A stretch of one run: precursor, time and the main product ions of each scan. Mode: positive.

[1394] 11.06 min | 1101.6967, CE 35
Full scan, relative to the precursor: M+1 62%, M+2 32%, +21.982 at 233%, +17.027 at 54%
> 70 %: 665.215
30–70 %: 666.227	1043.441
10–30 %: 1083.631	647.307	1044.466	1084.667	892.406	607.313	486.360

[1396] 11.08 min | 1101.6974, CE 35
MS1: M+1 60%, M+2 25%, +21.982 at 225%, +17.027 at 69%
> 70 %: 665.307
30–70 %: 1043.442	666.337
10–30 %: 647.270	1083.560	485.273	892.321	1084.674	486.140
≤ 10 %: 648.230

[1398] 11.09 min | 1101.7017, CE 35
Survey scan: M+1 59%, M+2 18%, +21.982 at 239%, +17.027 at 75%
> 70 %: 665.276
30–70 %: 1043.383
10–30 %: 666.246	1083.539	647.288	485.308	892.345	1084.626	486.329
≤ 10 %: 607.156

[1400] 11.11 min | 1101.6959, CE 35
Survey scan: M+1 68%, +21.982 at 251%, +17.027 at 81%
> 70 %: 665.282
30–70 %: 1043.400
10–30 %: 1083.564	666.330	647.189	892.286	485.271	1084.696	486.273	607.318

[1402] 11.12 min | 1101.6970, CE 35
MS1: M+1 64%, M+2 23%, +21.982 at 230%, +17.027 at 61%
> 70 %: 665.279
10–30 %: 1043.410	1083.577	666.316	647.280	892.362	485.261	1084.603	486.243
≤ 10 %: 607.246

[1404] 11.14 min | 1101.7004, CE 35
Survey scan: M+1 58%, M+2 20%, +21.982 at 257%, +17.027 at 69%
> 70 %: 665.263
30–70 %: 666.297
10–30 %: 1043.357	1083.522	647.239	1084.679	485.245	892.420	486.296	1044.461

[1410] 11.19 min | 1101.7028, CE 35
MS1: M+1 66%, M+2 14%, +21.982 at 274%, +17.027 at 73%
> 70 %: 665.272
30–70 %: 1043.451
10–30 %: 666.362	647.193	1083.591	892.431	485.307	1084.576
≤ 10 %: 1044.497	648.329

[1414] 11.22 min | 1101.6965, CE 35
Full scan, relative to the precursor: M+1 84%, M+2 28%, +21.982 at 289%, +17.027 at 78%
> 70 %: 665.278
30–70 %: 1043.426	1083.542
10–30 %: 666.379	647.233	892.368	485.205	1084.537	1044.579
≤ 10 %: 607.339

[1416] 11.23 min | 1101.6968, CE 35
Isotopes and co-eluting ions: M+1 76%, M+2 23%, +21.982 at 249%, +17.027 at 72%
> 70 %: 665.238
30–70 %: 1043.444
10–30 %: 666.233	1083.537	647.281	485.300	892.352	486.332	1084.557
≤ 10 %: 1044.356

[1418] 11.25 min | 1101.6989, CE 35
> 70 %: 665.293
30–70 %: 1043.416
10–30 %: 1083.597	666.284	647.246	892.372	485.256	486.188	1084.585	607.263

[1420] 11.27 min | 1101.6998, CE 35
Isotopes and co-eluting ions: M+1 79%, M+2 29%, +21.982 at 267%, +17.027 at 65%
> 70 %: 665.288
10–30 %: 1043.453	666.298	647.264	1083.419	892.379	607.230
≤ 10 %: 1044.447	1084.705	486.188

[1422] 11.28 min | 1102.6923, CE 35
> 70 %: 665.250
30–70 %: 666.279
10–30 %: 1043.405	1044.387	1083.569	1084.574	647.246	607.292	485.258	486.202

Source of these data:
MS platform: LTQ-FT (Thermo Fisher Scientific)
This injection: blank injection
Dataset: Arabidopsis thaliana leaf metabolite analysis
